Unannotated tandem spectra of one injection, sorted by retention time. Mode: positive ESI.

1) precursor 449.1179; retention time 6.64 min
389.085:999
341.344:402
213.054:358
143.032:135
343.176:132
262.747:117
348.906:88
318.104:79
317.977:75
128.857:69
317.820:69
341.230:67
128.841:67
318.263:66
307.677:62
239.863:62
265.001:62
432.185:61
156.976:57
128.897:56
192.246:55
168.153:54

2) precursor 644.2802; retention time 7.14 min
305.186:999
468.248:902
341.401:397
293.186:323
572.116:281
467.125:244
180.101:133
343.194:129
262.758:123
474.923:111
318.136:102
481.216:99
341.292:78
623.509:76
341.344:63
168.166:59
317.969:58
264.021:55
623.794:54
283.197:51
267.319:49
230.208:48

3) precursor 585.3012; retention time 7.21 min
349.237:999
525.268:830
507.257:792
331.226:723
301.216:587
319.226:465
489.247:436
313.215:187
295.205:138
341.408:109
572.123:85
467.111:81
415.246:74
471.237:68
283.204:60
271.205:43
409.267:35
343.181:35
253.196:32
262.751:30

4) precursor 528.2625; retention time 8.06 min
430.294:999
341.367:500
467.110:313
448.300:170
143.032:150
343.183:140
262.750:125
307.675:115
474.949:110
318.153:89
191.165:77
318.036:77
452.075:66
192.821:65
341.316:63
352.235:62
344.952:61
318.243:61
183.008:60
279.836:60
257.799:58
175.158:57

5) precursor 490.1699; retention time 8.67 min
314.175:999
314.137:307
341.413:285
467.122:181
143.031:92
128.838:85
262.757:81
343.192:72
318.084:70
474.935:66
128.905:61
307.671:55
168.164:48
128.827:47
341.306:41
163.801:39
263.275:36
248.984:36
130.865:35
255.852:33

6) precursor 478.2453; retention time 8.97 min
302.214:999
285.188:568
341.391:430
467.108:314
143.031:179
189.163:175
262.748:173
474.927:128
207.173:117
128.868:116
128.832:97
128.879:91
341.328:87
343.184:75
128.851:71
283.977:64
353.194:62
341.288:62
199.023:62
206.141:61
128.842:60
318.085:59

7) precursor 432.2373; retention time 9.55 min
387.179:999
341.383:469
143.029:153
343.188:136
128.868:129
262.752:118
348.936:100
128.911:98
353.196:79
318.160:79
128.893:74
128.846:73
128.825:69
188.049:68
317.953:65
342.878:57
371.692:57
181.084:56
128.935:56
318.268:54
128.857:52
309.797:51

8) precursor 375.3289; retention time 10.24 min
313.237:999
211.205:284
343.174:65
262.742:63
128.860:59
128.893:56
143.028:53
137.132:52
318.201:51
128.939:48
307.666:44
128.835:40
318.062:38
318.041:34
348.961:33
353.177:32
173.092:32
128.826:31

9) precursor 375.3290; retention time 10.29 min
313.236:999
211.205:236
341.414:202
343.166:75
143.032:74
262.734:63
128.848:52
128.866:43
307.677:41
128.927:41
123.116:40
128.883:40
341.361:37

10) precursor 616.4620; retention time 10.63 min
599.436:999
467.123:321
572.091:263
262.759:145
343.192:126
474.913:97
459.275:88
353.178:79
348.915:72
318.240:66
317.876:58
570.885:57
297.950:51
188.212:50
339.172:50
496.914:50
341.097:50
557.217:49
383.000:47

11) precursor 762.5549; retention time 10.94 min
745.529:999
572.104:288
467.130:277
672.670:230
262.763:136
343.200:126
474.943:126
623.493:107
307.668:105
683.903:90
591.359:88
318.119:84
318.238:78
348.938:78
317.954:74
341.326:68
309.190:66
318.067:62
280.128:61
714.533:60
355.970:58
314.766:56

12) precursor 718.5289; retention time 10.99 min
701.503:999
341.410:280
572.122:180
467.104:162
672.629:160
474.948:86
262.749:79
343.177:77
657.467:60
353.212:60
547.332:59
683.923:56
287.257:51
341.301:50
318.084:48
307.677:48
318.269:43
265.165:43
213.213:41
341.360:40
468.865:40
623.536:37

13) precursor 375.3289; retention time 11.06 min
313.236:999
341.364:408
211.205:231
143.033:145
343.191:117
262.754:116
191.768:104
348.943:93
156.980:84
307.678:77
341.310:73
318.038:72
229.850:70
168.162:68
128.880:68
317.942:66
353.201:65
128.863:62
317.884:58
318.167:56
173.069:55
232.109:55

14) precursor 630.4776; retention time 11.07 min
613.450:999
341.377:144
572.131:105
467.119:98
459.280:95
287.257:54
569.425:51
243.231:50
262.754:50
191.768:49
343.193:42
265.165:39
474.933:37
318.057:34
307.681:31
341.326:30

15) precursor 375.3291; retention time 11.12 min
313.237:999
341.397:354
211.205:261
143.040:127
262.743:115
191.777:109
343.175:106
128.879:87
317.875:78
128.835:78
128.851:68
348.956:65
307.692:61
317.835:58
226.148:54
128.828:52
128.889:51
341.359:49
170.988:47
367.044:45
217.116:38

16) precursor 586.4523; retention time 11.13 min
569.424:999
341.419:318
467.106:198
572.100:189
343.181:104
262.748:94
415.254:78
318.171:61
287.259:60
474.938:57
317.918:56
318.046:54
353.185:52
168.158:50
341.318:48
318.332:45
348.934:44
184.983:43
582.459:42
462.996:38
243.233:37
486.356:37

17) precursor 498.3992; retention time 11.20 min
481.372:999
467.089:157
143.029:101
262.737:81
343.167:79
128.826:69
307.669:64
474.948:61
128.848:56
318.029:50
128.908:50
317.907:42
383.855:41
128.876:41
188.877:33
156.977:33
318.225:31
206.006:31
128.891:31
128.865:31
338.655:31
207.084:30

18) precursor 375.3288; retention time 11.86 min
313.237:999
341.401:491
211.206:258
262.751:177
143.032:174
343.188:121
128.841:113
128.851:112
318.151:110
128.836:97
318.092:94
348.928:87
341.346:82
353.202:80
128.932:76
239.861:75
128.876:74
307.676:73
341.291:72
143.042:68
225.281:63
128.887:61

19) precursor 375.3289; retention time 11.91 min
313.237:999
211.205:297
143.028:194
343.185:155
128.877:145
262.751:143
128.831:117
348.933:94
168.161:93
353.183:89
318.066:88
307.667:83
128.919:83
318.168:77
94.961:76
289.347:67
322.138:67
128.849:65
156.976:63

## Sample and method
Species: Homo sapiens
Mass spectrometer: LTQ Orbitrap
Study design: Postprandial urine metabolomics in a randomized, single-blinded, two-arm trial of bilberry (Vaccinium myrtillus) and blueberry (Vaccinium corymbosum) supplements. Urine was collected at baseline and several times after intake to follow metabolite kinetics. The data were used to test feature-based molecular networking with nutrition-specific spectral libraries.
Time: 0 min
Method: positive ionization, DDA, LTQ Orbitrap
Material: urine
Treatment: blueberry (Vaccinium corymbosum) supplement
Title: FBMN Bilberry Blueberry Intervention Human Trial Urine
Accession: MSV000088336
